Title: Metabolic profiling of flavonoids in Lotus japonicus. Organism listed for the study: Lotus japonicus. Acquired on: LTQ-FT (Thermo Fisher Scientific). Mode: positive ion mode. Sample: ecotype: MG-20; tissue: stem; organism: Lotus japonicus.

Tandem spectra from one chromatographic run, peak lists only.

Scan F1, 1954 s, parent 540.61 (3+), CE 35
363.08 5
364.08 2
421.13 2
478.94 3
483.60 2
491.10 16
491.40 16
491.81 2
494.81 2
497.63 9
498.06 2
498.30 2
499.83 2
504.91 3
509.40 11
509.88 12
519.27 2
520.91 3
521.48 2
521.91 4
522.68 3
523.00 3
523.26 3
525.53 9
526.58 2
528.98 4
582.61 4
583.18 2
626.11 3
626.30 3
679.73 6
680.26 6
736.18 100
736.81 93
737.21 37
737.77 4

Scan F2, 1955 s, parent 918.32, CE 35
278.92 7
279.12 5
290.98 8
311.02 28
312.09 7
323.05 25
325.10 17
333.18 7
335.13 10
340.93 11
353.06 6
377.18 6
401.07 12
419.05 8
485.92 7
486.12 7
487.10 8
504.96 7
522.61 6
523.07 31
523.86 7
541.04 27
541.84 5
558.96 100
559.94 22
588.82 53
589.96 9
690.72 6
691.00 8
720.83 79
721.61 15
721.94 18
772.06 32
773.14 11
774.00 6
897.87 8

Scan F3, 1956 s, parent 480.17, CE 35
136.96 5
160.99 7
175.04 5
186.91 4
187.08 4
192.97 14
205.04 7
216.99 3
234.98 9
281.96 9
291.06 7
292.04 3
300.00 38
301.03 4
309.06 3
311.09 18
323.02 16
327.08 10
329.00 5
341.06 52
342.12 11
358.91 71
359.90 12
407.59 7
437.91 95
438.86 16
439.85 100
455.07 3
455.28 4
455.62 11
456.47 4
457.43 11
457.80 6
460.85 3
461.22 3
461.87 6

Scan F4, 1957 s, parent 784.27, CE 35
243.00 27
260.95 100
262.01 8
278.51 10
278.86 23
308.95 6
404.99 14
422.89 6
440.65 64
441.65 9
586.73 7
586.90 6
587.09 6
601.73 7
601.91 7
602.10 7
602.51 24
602.82 14
603.00 16
604.54 9
725.58 6
737.89 8
738.84 8
739.13 13
753.58 6
759.14 12
759.64 7
759.96 7
762.86 5
763.28 6
763.81 6
764.87 6
765.50 6
765.92 8
766.09 6
767.13 6

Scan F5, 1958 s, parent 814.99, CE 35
241.95 14
244.04 5
245.12 6
290.94 18
308.75 14
309.84 3
343.83 21
344.26 4
345.65 5
345.96 16
347.86 4
437.88 75
438.90 16
439.90 100
440.83 6
441.08 8
441.89 20
455.12 4
455.46 4
457.18 6
457.53 6
470.09 4
470.63 14
471.17 4
531.97 13
532.97 5
533.89 15
617.00 5
617.90 3
618.75 5
640.20 4
650.95 4
658.11 7
782.98 10
795.85 4
804.19 4

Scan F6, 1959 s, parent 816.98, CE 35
241.91 4
244.04 5
290.97 5
309.75 4
340.96 8
343.88 9
345.92 15
347.90 6
354.99 5
437.88 40
438.94 7
439.91 100
440.91 21
441.93 46
442.93 6
443.86 4
457.19 5
457.59 5
459.31 4
471.65 4
531.81 6
531.99 4
533.55 4
533.92 16
534.92 4
535.91 5
571.09 4
588.82 8
589.02 7
618.65 16
618.94 22
619.80 8
770.88 5
782.95 7
783.20 6
784.18 6

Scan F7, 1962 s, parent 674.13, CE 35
218.83 5
219.07 6
231.17 3
233.13 51
234.09 6
241.88 3
242.09 3
295.09 12
297.04 100
298.00 14
298.99 45
299.71 3
300.01 5
314.43 4
314.77 4
344.81 3
345.99 3
362.60 3
437.95 17
439.86 27
440.86 4
441.82 12
442.00 10
496.92 3
497.14 4
592.90 3
627.03 3
629.24 3
630.98 3
643.19 3
654.65 3
654.87 4
655.21 7
655.95 4
656.23 3
656.98 4

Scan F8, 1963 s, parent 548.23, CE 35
320.78 3
322.94 3
323.14 3
337.06 8
354.77 6
368.72 2
371.20 3
386.96 3
394.45 3
422.87 2
432.86 3
448.05 3
461.98 2
465.43 2
469.14 2
482.41 3
486.92 4
495.05 2
501.01 3
502.34 2
502.59 4
502.73 5
502.94 6
505.63 3
505.81 2
511.61 3
512.87 100
514.14 3
515.13 7
528.52 3
528.94 6
529.30 3
530.67 100
531.79 5
538.09 2
539.13 3

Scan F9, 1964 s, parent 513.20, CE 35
164.99 3
214.83 2
215.00 2
216.98 1
232.74 3
232.93 3
244.96 15
251.03 3
262.84 3
263.07 2
319.18 2
337.00 100
337.87 7
338.12 5
350.00 2
360.81 2
361.05 2
412.48 2
415.08 1
420.94 5
422.48 1
459.05 1
468.11 1
468.26 1
468.82 5
469.10 8
469.83 1
470.67 1
471.91 2
474.60 2
476.86 1
482.05 73
494.00 1
494.91 8
495.92 4
496.18 4

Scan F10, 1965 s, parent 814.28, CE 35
241.95 9
272.91 6
273.12 7
290.97 45
308.76 44
343.83 13
345.85 16
437.86 100
438.75 13
439.04 10
439.80 55
440.02 51
440.68 5
440.96 10
470.63 33
531.90 13
533.95 10
594.87 6
595.87 8
597.01 12
617.00 8
619.01 8
632.81 5
633.04 6
633.85 6
634.41 10
680.79 7
681.69 12
682.28 5
737.29 18
737.86 16
738.20 15
738.90 13
789.77 10
795.10 6
803.74 18

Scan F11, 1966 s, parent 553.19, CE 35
272.91 2
290.94 3
324.19 2
347.16 2
377.10 100
378.13 17
379.11 2
406.95 7
407.82 2
408.19 2
419.10 16
420.10 6
443.16 2
446.95 2
449.02 2
451.46 2
473.09 6
474.22 2
477.02 3
480.86 5
481.14 7
487.03 2
491.19 2
492.27 2
505.21 2
507.00 7
507.85 2
508.83 2
517.12 7
518.17 2
523.11 9
524.10 4
524.27 3
534.02 4
535.14 12
536.03 4

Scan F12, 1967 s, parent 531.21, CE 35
203.05 6
214.98 17
215.17 10
233.00 6
244.95 28
296.97 8
311.49 5
312.99 10
314.04 6
315.10 6
337.00 14
354.96 33
370.04 6
384.08 5
414.22 6
441.78 6
444.22 5
469.01 5
473.12 5
482.75 6
483.10 5
483.82 5
486.06 17
488.00 6
488.85 12
489.83 7
494.59 5
495.02 11
498.12 14
506.39 5
511.56 6
512.06 7
512.89 100
513.83 6
514.01 10
520.60 5

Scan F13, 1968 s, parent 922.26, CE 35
287.07 78
343.17 3
432.95 100
487.82 3
488.88 5
489.12 5
489.39 3
594.91 4
703.17 3
713.09 3
731.76 3
742.87 3
743.94 3
758.95 4
760.23 4
772.87 3
774.74 6
775.11 17
776.17 5
809.14 3
813.60 3
840.24 3
874.75 5
879.09 3
879.32 4
885.01 3
885.92 3
887.66 4
891.16 3
892.91 5
895.79 3
900.76 4
902.73 3
903.05 5
903.73 5
904.03 4

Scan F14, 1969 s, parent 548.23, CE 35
304.97 1
323.04 8
337.10 8
337.98 1
352.45 1
354.29 2
354.84 9
385.16 1
389.85 1
397.20 1
419.13 1
425.00 1
427.23 1
460.00 1
469.12 1
484.60 1
494.49 1
494.64 2
494.99 3
499.96 1
500.59 2
500.96 2
502.87 13
503.17 9
508.52 1
512.79 90
515.22 2
526.10 1
526.95 1
528.36 2
528.78 3
529.10 3
530.72 100
531.62 3
533.94 1
535.73 2

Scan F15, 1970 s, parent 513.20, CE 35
164.91 2
215.04 1
217.01 2
227.00 2
232.80 1
245.05 13
246.10 1
250.83 2
251.02 2
262.56 1
263.00 3
319.12 2
337.05 100
338.00 5
420.97 4
458.92 1
459.13 1
462.54 1
468.14 2
468.96 2
477.14 2
482.05 9
494.04 1
494.96 8
496.08 2

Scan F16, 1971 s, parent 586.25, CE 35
178.97 6
190.92 79
192.90 13
209.01 33
357.00 21
370.97 19
388.75 19
388.99 20
392.88 12
405.83 7
408.98 64
409.81 11
410.07 13
479.01 7
499.45 7
518.93 8
520.01 10
536.84 8
537.03 14
537.27 7
538.98 12
540.86 10
549.07 7
550.65 100
554.98 15
555.30 14
555.68 10
556.09 18
556.70 7
562.22 7
566.96 84
567.64 14
568.01 30
569.05 9
575.22 9
575.68 10

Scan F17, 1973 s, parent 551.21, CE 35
190.98 16
193.04 5
322.05 4
324.09 10
377.11 100
388.95 5
407.02 14
419.15 19
461.05 4
462.28 4
463.14 4
473.18 5
477.06 4
480.96 5
481.18 6
491.46 4
494.77 4
495.04 4
496.12 4
503.94 15
504.86 22
505.51 5
505.83 7
506.82 4
514.79 10
517.15 4
523.06 9
523.26 9
524.67 3
532.04 9
532.51 9
532.78 11
533.04 14
533.36 6
533.80 4
535.10 14

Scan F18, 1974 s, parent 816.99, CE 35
241.95 8
243.74 4
243.95 4
340.91 5
341.13 6
341.98 4
342.18 3
343.87 9
344.90 3
345.87 24
347.83 6
353.03 5
355.03 5
370.86 7
437.87 45
438.85 9
439.83 100
440.82 18
441.84 37
442.84 4
443.81 3
455.64 3
457.44 5
457.72 4
531.80 8
533.84 16
534.85 4
535.91 7
571.05 3
588.86 7
589.23 5
618.91 26
619.88 8
736.31 3
797.64 3
799.13 4

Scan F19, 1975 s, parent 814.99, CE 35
241.96 10
341.82 4
343.81 12
345.90 15
437.91 81
438.92 10
439.91 100
440.87 10
441.81 25
455.07 5
455.28 5
455.45 6
457.15 4
457.48 6
531.94 12
532.96 3
533.54 4
533.87 15
535.82 4
536.00 4
561.55 3
616.87 9
618.90 5
619.19 4
720.69 5
737.80 4
738.07 5
738.76 6
768.96 3
795.09 4
795.65 5
795.90 6
797.06 5
798.10 4
800.48 4
804.26 5

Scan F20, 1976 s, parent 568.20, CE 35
187.97 47
308.46 20
308.83 39
309.28 14
333.05 17
334.92 17
391.10 24
392.92 13
403.01 27
404.90 24
405.87 15
427.60 13
454.77 12
469.91 24
470.09 23
470.61 32
470.89 42
471.17 19
479.03 14
479.50 14
515.68 14
520.77 24
523.00 23
526.82 27
527.02 22
528.95 30
532.91 21
541.03 21
546.76 16
549.00 29
549.48 13
550.10 100
550.63 19
551.01 32
557.46 13
561.22 24

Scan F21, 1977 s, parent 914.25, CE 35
286.99 75
432.91 100
481.80 3
539.07 3
594.86 4
594.99 5
621.14 3
678.03 3
693.27 3
735.58 3
754.69 3
765.23 3
771.85 4
782.69 4
814.85 3
822.61 3
848.03 4
853.61 3
866.72 4
868.08 3
869.18 3
877.68 5
877.99 3
878.91 3
883.30 3
893.67 4
894.02 7
895.00 7
895.16 5
895.52 4
895.74 3
896.11 7
896.64 3
896.87 5
897.16 3
899.21 3

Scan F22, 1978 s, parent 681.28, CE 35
258.95 6
273.03 2
301.00 16
301.89 2
319.01 18
320.04 3
337.02 26
338.06 2
345.10 4
519.18 6
520.12 2
561.36 2
604.82 3
616.47 2
621.00 3
630.46 2
630.96 11
632.10 2
633.11 2
633.95 15
634.94 11
635.87 3
645.04 64
645.93 10
646.18 10
648.98 7
649.46 3
650.05 2
661.27 2
661.61 2
661.91 3
662.09 2
663.11 100
664.14 29
664.94 2
667.18 2

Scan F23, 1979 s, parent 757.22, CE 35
281.09 4
286.96 95
288.09 3
432.96 100
434.05 3
491.12 3
502.76 4
558.78 6
568.69 4
574.14 3
579.01 5
593.01 4
594.81 7
595.14 5
595.94 5
603.05 3
609.57 3
624.96 3
660.06 3
667.95 4
673.95 3
674.97 4
710.64 3
710.90 4
711.77 3
720.98 3
725.86 3
726.31 4
728.18 3
729.30 3
736.94 3
737.55 3
737.83 5
738.15 6
739.21 6
740.03 3

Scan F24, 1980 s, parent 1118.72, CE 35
415.15 34
511.09 40
515.27 38
687.12 36
707.04 34
712.81 66
721.06 71
810.27 45
810.95 49
811.26 57
821.32 36
825.61 44
832.27 53
844.97 45
880.32 53
896.12 60
898.73 40
955.17 44
956.00 69
956.67 58
982.55 38
1004.27 35
1009.13 97
1022.67 54
1071.72 51
1072.76 53
1073.47 35
1081.12 38
1096.13 86
1097.17 39
1099.20 65
1099.72 45
1100.89 67
1101.22 100
1101.47 94
1101.82 42

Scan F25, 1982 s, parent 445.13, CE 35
176.99 77
268.83 56
270.00 3
311.05 2
314.06 2
334.91 16
344.86 4
345.08 2
353.00 100
354.04 2
354.27 2
380.60 2
394.85 2
395.28 2
395.46 2
398.90 2
400.49 2
401.00 3
402.69 3
404.08 2
404.68 2
408.95 2
422.73 2
424.94 4
425.97 5
426.18 5
426.83 39
427.53 4
427.97 4
428.30 3
428.87 5
429.90 3
432.49 4
434.18 3
434.37 5
435.07 4

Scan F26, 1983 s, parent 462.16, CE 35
144.95 2
176.95 36
177.88 3
178.09 4
245.02 2
268.78 33
269.98 4
287.17 2
334.91 3
335.08 3
335.26 2
352.93 27
354.09 5
361.67 2
363.90 2
419.83 2
420.83 3
421.00 3
425.03 2
426.86 29
427.80 6
428.06 5
431.46 3
440.27 5
440.60 2
441.87 2
442.22 2
442.80 5
443.13 3
443.55 5
444.73 100
445.42 9
445.76 10
446.98 3
452.12 4
454.65 2

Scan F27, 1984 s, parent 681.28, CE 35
255.00 1
255.18 1
258.89 3
259.13 4
260.01 2
283.10 2
301.06 13
302.03 2
313.04 3
319.04 26
319.77 2
320.06 3
336.96 26
337.97 3
344.58 1
344.97 3
345.91 1
630.97 14
631.93 2
634.10 1
644.26 2
645.05 57
646.04 9
648.82 1
649.10 2
663.11 100
664.15 22
669.86 1

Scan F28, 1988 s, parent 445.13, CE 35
144.91 3
176.92 78
177.77 1
257.03 2
268.82 51
314.10 1
335.01 22
352.89 100
357.00 1
368.80 1
371.05 2
371.88 1
373.12 1
400.94 1
409.08 2
425.84 2
426.83 43
428.05 1
428.76 1
429.08 2
432.53 1
434.76 1

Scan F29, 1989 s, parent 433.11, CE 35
286.92 100
288.00 14

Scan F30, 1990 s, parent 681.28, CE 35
257.31 1
259.05 5
283.13 2
301.04 15
301.91 2
312.96 1
319.09 28
319.96 3
337.05 27
337.91 2
338.08 2
344.92 3
345.09 3
353.04 1
370.91 1
499.78 1
500.10 2
519.13 1
592.06 2
630.96 11
631.73 1
632.02 2
632.28 1
633.01 2
633.99 7
635.00 2
645.08 69
646.09 9
648.99 3
649.19 4
650.33 1
650.82 1
661.88 2
663.11 100
663.98 16
664.22 18

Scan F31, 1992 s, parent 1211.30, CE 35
471.01 16
472.09 2
617.09 100
618.05 14
911.74 1

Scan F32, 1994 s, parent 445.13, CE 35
144.75 2
144.97 3
176.98 71
256.94 3
268.86 59
270.05 1
334.95 21
348.73 2
348.90 2
353.01 100
353.64 1
355.13 2
360.12 1
370.67 3
371.00 2
395.04 1
399.00 1
400.03 2
404.77 1
408.95 2
409.18 2
418.73 2
425.22 1
426.08 5
426.65 35
426.89 42
428.12 2
428.42 1
428.88 4
430.05 2
431.97 1
434.29 1
434.46 2
435.22 1
436.64 2
444.95 2

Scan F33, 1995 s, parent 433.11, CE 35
286.99 100
288.01 14

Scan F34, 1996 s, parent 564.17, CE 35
220.04 14
220.93 2
237.96 3
256.01 1
363.03 4
364.07 6
364.77 2
364.99 3
366.00 1
381.79 1
382.03 1
400.00 100
401.00 16
475.13 3
475.46 6
475.66 6
476.08 2
476.36 2
476.74 1
478.06 1
507.39 1
513.10 2
519.98 1
529.05 1
533.12 1
534.32 1
534.68 1
545.20 1
546.07 1
547.07 2
548.54 1
551.08 1
553.58 1

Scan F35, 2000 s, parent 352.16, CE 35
104.87 9
126.86 2
144.91 1
176.99 4
230.92 10
247.77 2
248.86 100
249.90 8
266.06 2
266.56 4
267.00 1
277.59 1
283.98 14
284.89 2
286.90 2
287.05 1
298.71 2
298.96 3
299.17 2
299.96 1
309.70 3
311.04 2
311.38 2
311.72 1
314.97 1
316.90 2
329.82 4
330.00 4
330.33 6
330.82 10
331.35 2
332.58 1
332.97 2
334.96 1
339.18 2
343.98 1

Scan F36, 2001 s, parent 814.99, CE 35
241.97 18
343.78 15
345.91 16
347.86 5
401.82 4
437.87 81
438.82 18
439.86 100
440.65 4
441.00 10
441.90 32
454.78 4
455.11 7
455.49 6
457.09 5
457.45 7
531.64 9
531.82 10
531.99 9
533.94 9
534.92 5
535.82 6
616.95 8
618.80 5
619.03 4
652.09 4
681.45 7
708.12 4
768.95 10
778.14 4
793.07 4
796.01 7
797.18 6
797.32 4
803.77 4
804.24 9

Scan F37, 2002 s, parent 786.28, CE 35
311.13 22
323.00 21
327.04 5
334.86 4
364.99 7
401.15 10
441.03 14
442.17 5
458.87 8
459.08 8
483.11 5
504.89 5
505.13 5
523.05 25
523.96 5
540.65 8
540.95 15
558.99 88
559.88 13
560.11 13
575.13 11
588.02 8
588.79 100
589.73 16
589.95 18
609.03 5
625.13 5
647.09 5
733.05 4
738.89 6
740.96 5
750.91 38
767.07 4
767.84 5
768.87 5
769.13 5

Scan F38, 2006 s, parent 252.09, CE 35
87.90 4
115.85 5
133.92 100
134.95 4
205.91 3
210.99 2
234.00 88
235.00 12

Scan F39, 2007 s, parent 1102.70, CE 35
339.02 6
485.11 8
485.39 6
486.19 12
514.16 6
607.01 6
607.24 12
608.17 7
608.44 4
632.18 8
647.07 15
647.30 16
648.10 9
648.30 8
665.14 100
666.15 33
667.18 10
745.09 5
747.22 4
834.15 5
860.34 6
891.52 4
891.72 4
892.12 9
892.42 16
893.30 7
1042.92 7
1043.36 32
1044.23 22
1044.48 18
1045.15 6
1045.36 4
1083.39 27
1084.43 13
1084.72 11
1085.27 4

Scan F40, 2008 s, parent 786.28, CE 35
291.05 5
310.96 15
311.18 15
323.01 17
323.17 16
325.01 6
326.96 5
335.09 4
340.85 3
347.05 5
353.04 5
377.01 6
400.96 5
401.23 4
417.10 4
418.97 6
441.09 10
442.13 3
459.04 11
487.13 4
504.98 7
505.17 7
522.97 18
540.97 23
559.05 78
559.94 10
588.91 100
589.81 8
590.11 7
607.13 5
609.19 12
610.04 4
610.25 5
751.07 11
767.01 6
768.02 4
